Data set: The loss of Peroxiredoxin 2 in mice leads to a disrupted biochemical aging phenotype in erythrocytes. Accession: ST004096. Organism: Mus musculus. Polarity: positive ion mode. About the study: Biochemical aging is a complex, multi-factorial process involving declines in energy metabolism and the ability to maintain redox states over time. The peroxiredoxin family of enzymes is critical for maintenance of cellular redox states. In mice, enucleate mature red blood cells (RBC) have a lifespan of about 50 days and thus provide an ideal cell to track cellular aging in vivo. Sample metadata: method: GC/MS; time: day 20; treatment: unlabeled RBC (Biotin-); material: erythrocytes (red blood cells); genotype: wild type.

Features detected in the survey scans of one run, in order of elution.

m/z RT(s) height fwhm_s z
192.2 638 1.8e5 2 -
188.3 638 1.6e5 1 -
117.1 638 1.5e5 1 -
206.3 638 1.4e5 2 -
146.3 638 1.4e5 1 -
148.0 638 1.4e5 2 -
103.1 638 1.2e5 1 -
149.0 638 1.2e5 1 1
193.2 638 1.1e5 1 -
231.1 638 1.0e5 1 -
218.3 638 1.0e5 1 -
285.2 638 8.4e4 1 -
131.0 638 8.4e4 2 -
286.2 638 7.4e4 1 1
142.2 638 7.1e4 1 -
203.3 638 7.0e4 2 -
205.2 639 2.0e5 1 -
190.2 639 1.9e5 1 -
72.3 639 1.5e5 1 -
129.3 639 1.2e5 2 -
221.2 639 7.7e4 1 -
132.6 639 8.1e4 2 -
209.1 639 6.3e4 4 -
76.6 640 6.9e4 1 -
96.0 641 1.0e5 4 -
146.1 642 9.6e4 1 -
281.2 642 8.5e4 2 -
205.9 642 6.2e4 2 -
217.2 643 1.1e5 2 -
189.3 643 8.2e4 2 -
132.8 643 6.8e4 3 -
254.1 643 1.4e5 1 1
96.1 643 9.9e4 2 -
149.1 643 9.1e4 3 -
216.7 643 9.1e4 2 -
154.3 644 1.9e5 2 -
70.1 644 9.8e4 1 -
202.4 644 8.4e4 2 -
315.4 644 8.4e4 1 -
72.1 644 3.1e5 1 -
